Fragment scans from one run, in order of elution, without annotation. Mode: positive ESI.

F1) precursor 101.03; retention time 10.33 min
101.0349 (74.9)  101.0713 (100.0)  101.1076 (24.1)

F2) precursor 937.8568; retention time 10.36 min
197.0117 (14.5)  198.9906 (12.2)  213.0063 (28.8)  214.9856 (38.3)  229.0010 (100.0)  232.9963 (15.7)  247.0117 (23.7)  248.9906 (4.0)  435.2803 (3.6)  937.8624 (10.1)

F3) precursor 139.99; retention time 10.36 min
111.0917 (4.0)  116.9720 (100.0)  122.0713 (46.6)  123.0553 (5.6)  123.0918 (11.6)  126.9677 (2.7)

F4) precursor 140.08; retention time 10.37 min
111.0920 (5.0)  112.0869 (2.5)  116.9720 (100.0)  122.0713 (39.6)  123.0553 (6.5)  123.0916 (14.5)  140.0816 (67.3)

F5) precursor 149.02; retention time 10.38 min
105.0337 (39.1)  107.0605 (6.3)  108.0558 (9.2)  108.0681 (6.4)  109.0639 (3.1)  121.0285 (15.0)  122.0713 (34.8)  131.0492 (3.2)  140.0817 (11.1)  149.0231 (100.0)

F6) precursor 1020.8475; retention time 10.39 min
213.0063 (27.3)  214.9854 (31.0)  229.0010 (100.0)  247.0120 (18.6)  254.9622 (20.2)  254.9987 (20.5)  267.0898 (19.1)  325.0769 (25.0)  601.4842 (78.6)  769.6719 (65.9)

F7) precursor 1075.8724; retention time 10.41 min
171.0135 (23.5)  213.0063 (24.1)  214.9850 (32.0)  229.0010 (100.0)  247.0117 (24.3)  267.0890 (19.5)  281.1046 (21.3)  325.0776 (22.8)  601.4855 (45.7)  769.6737 (23.4)

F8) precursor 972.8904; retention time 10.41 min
197.0110 (13.7)  198.9899 (8.9)  213.0059 (36.1)  214.9850 (32.3)  229.0010 (100.0)  232.9960 (15.3)  247.0113 (22.2)  435.2770 (17.6)  451.2734 (5.3)  937.8619 (78.0)

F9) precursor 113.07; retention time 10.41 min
113.0599 (15.9)  113.0711 (76.1)  113.0835 (17.0)  113.0903 (83.6)  113.1074 (100.0)

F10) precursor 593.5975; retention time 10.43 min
309.3265 (23.3)  310.3100 (100.0)  327.3353 (15.5)

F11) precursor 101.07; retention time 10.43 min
101.0349 (61.7)  101.0713 (100.0)  101.0792 (14.8)  101.1076 (31.5)

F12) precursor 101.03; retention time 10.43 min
101.0348 (72.8)  101.0713 (100.0)  101.0792 (13.9)  101.1077 (26.1)

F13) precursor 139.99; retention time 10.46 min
111.0919 (3.4)  112.0870 (2.9)  116.9720 (100.0)  122.0713 (47.1)  123.0551 (5.3)  123.0918 (15.3)  139.9878 (2.8)

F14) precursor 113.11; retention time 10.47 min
113.0596 (8.7)  113.0712 (60.2)  113.0837 (11.3)  113.0904 (82.7)  113.1074 (100.0)

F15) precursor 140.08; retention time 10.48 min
111.0920 (4.4)  116.9720 (100.0)  122.0714 (44.3)  123.0552 (4.5)  123.0917 (15.4)  140.0816 (70.8)

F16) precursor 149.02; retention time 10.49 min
105.0338 (40.7)  107.0605 (7.6)  108.0562 (8.6)  108.0687 (8.0)  109.0636 (1.9)  121.0285 (15.0)  122.0713 (43.1)  132.0555 (2.0)  140.0816 (11.7)  149.0232 (100.0)

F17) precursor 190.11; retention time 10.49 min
108.0562 (12.4)  122.0711 (16.6)  148.0867 (16.7)  149.0233 (50.6)  149.0821 (62.8)  150.0898 (39.7)  163.0979 (17.7)  167.0069 (32.3)  173.0822 (27.5)  190.1083 (100.0)

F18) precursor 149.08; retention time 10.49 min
105.0338 (53.9)  107.0607 (10.0)  108.0561 (12.4)  108.0683 (8.9)  121.0286 (22.9)  121.1012 (5.3)  122.0714 (59.6)  131.0496 (5.5)  140.0819 (15.9)  149.0819 (100.0)

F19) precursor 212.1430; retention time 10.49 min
109.0464 (4.1)  119.0604 (6.9)  120.0807 (27.0)  181.1012 (25.7)  197.1314 (7.5)  212.1432 (100.0)

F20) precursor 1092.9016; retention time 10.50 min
171.0135 (19.3)  197.0113 (22.9)  213.0059 (25.7)  214.9855 (35.8)  229.0012 (100.0)  247.0126 (22.9)  267.0895 (19.0)  281.1050 (38.2)  601.4849 (99.5)  769.6728 (51.1)

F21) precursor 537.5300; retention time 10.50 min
281.2945 (22.8)  282.2785 (100.0)  299.3047 (14.5)  300.0615 (2.7)

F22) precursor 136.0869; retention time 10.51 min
102.8907 (0.9)  109.0110 (2.2)  109.0763 (29.7)  118.9137 (0.9)  119.0606 (6.2)  121.0638 (1.1)  136.0868 (100.0)

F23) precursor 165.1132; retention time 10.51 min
107.0605 (10.7)  111.0917 (12.7)  122.0712 (19.6)  123.0668 (15.6)  123.0918 (10.6)  124.0869 (70.6)  125.0948 (12.8)  138.1021 (7.1)  148.0866 (34.9)  165.1134 (100.0)

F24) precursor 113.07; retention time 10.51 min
113.0598 (11.8)  113.0714 (62.5)  113.0837 (15.4)  113.0905 (89.6)  113.1074 (100.0)

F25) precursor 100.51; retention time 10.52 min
100.0398 (4.3)  100.0509 (10.9)  100.0760 (100.0)  100.1125 (7.5)  100.9570 (0.8)

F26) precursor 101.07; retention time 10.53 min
101.0349 (64.5)  101.0713 (100.0)  101.0791 (13.0)  101.1076 (29.5)

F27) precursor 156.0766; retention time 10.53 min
110.0715 (100.0)  112.0869 (3.0)  114.0662 (12.6)  115.0504 (2.2)  115.1056 (2.1)  139.0738 (23.4)  139.1228 (3.3)  156.0786 (8.9)

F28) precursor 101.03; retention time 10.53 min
101.0349 (67.2)  101.0713 (100.0)  101.1077 (20.3)

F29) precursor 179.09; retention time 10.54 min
110.0716 (3.3)  120.0558 (4.0)  121.0761 (2.5)  136.0870 (4.4)  137.0821 (100.0)  138.1021 (7.9)  155.9746 (3.7)  161.0820 (3.3)  162.1028 (6.4)  179.0927 (22.0)

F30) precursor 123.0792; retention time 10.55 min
106.4182 (3.2)  108.8371 (3.3)  111.8918 (3.6)  123.0793 (100.0)

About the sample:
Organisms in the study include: Homo sapiens, Felis catus
Mass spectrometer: qExactive
Preparation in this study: Swabs extracted 2 h in 70% methanol, dried, redissolved in methanol; Vanquish UHPLC C18 Kinetex column, water/acetonitrile with 0.1% formic acid gradient, QExactive positive mode data-dependent MS/MS.
Method: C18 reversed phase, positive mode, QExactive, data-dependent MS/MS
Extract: 70% methanol swab extract
Study: Fermentation Festival Samples GNPS
Keywords: Fermentation
